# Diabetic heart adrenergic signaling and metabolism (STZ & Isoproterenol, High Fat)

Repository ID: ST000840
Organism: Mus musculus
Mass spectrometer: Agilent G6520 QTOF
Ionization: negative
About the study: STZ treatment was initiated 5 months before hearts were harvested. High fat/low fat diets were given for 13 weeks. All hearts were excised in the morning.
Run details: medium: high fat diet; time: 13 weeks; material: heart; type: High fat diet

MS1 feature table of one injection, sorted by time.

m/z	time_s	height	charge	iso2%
338.889	1517	1.4e3	-	-
230.911	1517	8.7e2	-	-
256.234	1518	9.2e2	-	-
116.957	1519	2.0e3	-	-
310.896	1520	2.8e3	-	-
229.008	1520	1.1e3	-	-
366.879	1520	1.0e3	-	-
233.033	1520	9.0e2	-	-
332.854	1522	8.4e2	-	-
358.874	1527	9.2e2	-	-
314.899	1528	1.2e3	-	-
176.040	1528	8.3e2	-	-
229.005	1529	9.2e2	-	-
534.798	1534	8.9e2	-	-
366.884	1536	9.2e2	-	-
347.032	1537	1.1e3	-	-
652.032	1537	1.1e3	-	-
194.919	1540	1.7e3	-	-
311.902	1540	9.2e2	-	-
318.881	1541	8.3e2	-	-
274.876	1543	1.6e3	-	-
294.883	1544	1.1e3	-	-
176.041	1546	8.4e2	-	-
347.035	1547	1.0e3	-	-
311.901	1548	1.2e3	-	-
194.917	1550	1.7e3	-	-
259.916	1550	1.4e3	-	-
1122.000	1550	9.9e2	-	-
332.852	1550	9.6e2	-	-
808.090	1550	8.6e2	-	-
395.862	1552	8.3e2	-	-
260.914	1553	1.3e3	-	-
330.909	1554	1.2e3	-	-
194.921	1556	1.7e3	-	-
257.920	1557	2.3e3	-	-
276.926	1559	8.2e2	-	-
440.864	1561	1.3e3	-	-
603.954	1561	1.0e3	-	-
155.944	1563	1.6e3	-	-
312.901	1564	2.5e3	-	-
398.855	1564	9.4e2	-	-
397.857	1565	1.2e3	-	-
313.903	1568	8.9e2	-	-
395.859	1569	1.1e3	-	-
294.886	1569	9.2e2	-	-
337.892	1573	1.8e3	-	-
314.900	1573	1.1e3	-	-
518.840	1573	9.4e2	-	-
229.006	1573	8.7e2	-	-
233.042	1574	8.8e2	-	-
456.823	1576	9.4e2	-	-
233.920	1577	4.3e3	-	-
338.891	1577	1.5e3	-	-
138.937	1577	1.1e3	-	-
335.895	1578	1.7e3	-	-
194.916	1578	1.5e3	-	-
116.957	1578	1.5e3	-	-
318.879	1578	9.1e2	-	-
136.934	1579	4.1e3	-	-
311.899	1580	9.8e2	-	-
294.882	1581	1.0e3	-	-
330.910	1585	1.1e3	-	-
370.859	1585	9.5e2	-	-
198.950	1587	2.3e3	-	-
194.903	1588	2.6e3	-	-
194.931	1588	1.6e3	-	-
371.532	1589	1.2e3	-	-
766.075	1589	1.0e3	-	-
330.857	1589	8.8e2	-	-
489.267	1591	1.2e3	-	-
463.258	1591	1.2e3	-	-
527.269	1591	8.1e2	-	-
744.070	1592	3.2e3	1	-
287.906	1592	1.5e3	-	-
488.261	1592	8.5e2	-	-
337.890	1593	1.0e3	-	-
501.264	1594	9.6e2	-	-
447.996	1595	2.8e3	1	-
529.281	1595	8.6e2	-	-
463.967	1595	8.3e2	-	-
432.257	1596	1.5e3	-	-
191.016	1596	1.0e3	-	-
619.330	1596	9.2e2	-	-
210.927	1597	2.7e3	-	-
446.260	1597	1.0e3	-	-
709.343	1597	8.4e2	-	-
558.055	1598	1.4e3	-	-
473.276	1598	1.1e3	-	-
675.347	1598	9.9e2	-	-
488.270	1598	9.5e2	-	-
683.337	1598	9.2e2	-	-
357.081	1598	9.2e2	-	-
489.275	1599	1.5e3	1	-
607.368	1599	1.5e3	-	-
783.409	1599	8.9e2	-	-
663.337	1600	1.1e3	-	-
727.350	1600	1.1e3	-	-
664.338	1600	9.2e2	-	-
515.279	1600	8.8e2	-	-
729.358	1600	8.6e2	1	-
665.336	1600	8.5e2	-	-
765.387	1600	8.1e2	1	-
617.338	1601	1.4e3	-	-
416.262	1601	1.4e3	-	-
515.273	1601	8.6e2	-	-
809.411	1601	8.5e2	-	-
309.095	1601	8.4e2	-	-
407.272	1602	1.9e3	1	-
505.978	1602	1.7e3	-	-
699.370	1602	1.7e3	1	69
268.896	1602	9.8e2	-	-
194.907	1603	2.3e3	-	-
447.267	1603	1.8e3	-	-
697.340	1603	9.9e2	-	-
433.287	1604	3.3e3	-	-
898.277	1604	1.6e3	1	-
673.351	1604	1.6e3	-	-
699.360	1604	1.5e3	-	-
581.356	1604	1.2e3	-	-
503.274	1604	1.1e3	-	-
753.362	1604	1.1e3	1	-
463.272	1604	1.0e3	-	-
347.038	1604	8.9e2	-	-
174.056	1604	8.7e2	-	-
461.271	1605	2.0e3	-	-
661.353	1605	1.1e3	-	-
260.914	1605	9.7e2	-	-
757.391	1605	8.1e2	-	-
501.259	1606	1.1e3	-	-
637.332	1606	1.0e3	-	-
380.900	1606	8.2e2	-	-
539.251	1607	1.1e3	-	-
727.349	1607	1.0e3	-	-
459.298	1607	1.0e3	-	-
601.314	1607	1.0e3	-	-
609.293	1608	2.6e3	-	-
487.275	1608	2.1e3	-	-
288.904	1609	3.9e3	-	-
157.120	1609	1.7e3	-	-
155.944	1609	1.4e3	-	-
435.272	1609	1.0e3	-	-
291.058	1609	9.4e2	-	-
635.308	1611	4.0e3	1	-
581.352	1611	1.3e3	-	-
434.286	1611	1.2e3	-	-
447.008	1611	9.2e2	-	-
314.898	1611	9.1e2	-	-
477.263	1611	8.1e2	-	-
679.205	1612	1.3e3	1	83
260.912	1612	8.9e2	-	-
230.982	1612	8.5e2	-	-
429.003	1612	8.4e2	-	-
174.952	1613	1.6e3	-	-
563.109	1613	1.5e3	-	-
393.024	1613	1.0e3	-	-
452.994	1613	8.3e2	-	-
589.264	1614	2.1e3	1	-
449.281	1615	1.6e3	1	-
563.248	1616	3.5e3	1	-
280.977	1616	1.1e3	-	-
111.001	1616	8.5e2	-	-
611.304	1617	3.5e3	1	-
399.046	1617	2.8e3	1	60
390.246	1617	1.0e3	-	-
171.134	1618	2.1e3	-	-
346.060	1618	8.7e2	-	-
330.974	1620	1.5e3	-	-
715.305	1620	8.9e2	-	-
581.359	1621	1.3e3	-	-
445.283	1621	1.0e3	-	-
345.063	1622	2.3e3	-	-
116.960	1622	1.1e3	-	-
357.084	1622	1.0e3	-	-
380.971	1623	2.8e3	-	-
592.286	1623	2.5e3	-	-
444.968	1623	1.2e3	-	-
380.968	1624	2.1e3	-	-
430.966	1625	3.6e3	-	-
494.960	1625	1.9e3	-	-
447.274	1625	1.1e3	-	-
379.063	1625	9.7e2	-	-
667.313	1626	9.7e2	-	-
423.036	1627	1.1e3	-	-
480.963	1628	2.5e3	-	-
544.957	1628	1.5e3	-	-
199.166	1628	1.3e3	-	-
247.037	1628	1.1e3	-	-
146.026	1628	9.1e2	-	-
461.262	1630	1.7e3	-	-
306.071	1630	1.6e3	-	-
775.261	1630	1.1e3	1	-
530.958	1631	1.1e3	-	-
594.954	1631	1.0e3	-	-
329.245	1631	8.7e2	-	-
213.181	1631	8.3e2	-	-
416.257	1632	8.5e2	-	-
565.045	1633	8.5e2	-	-
520.102	1634	3.9e3	-	-
194.906	1634	2.4e3	-	-
565.054	1634	9.3e2	-	-
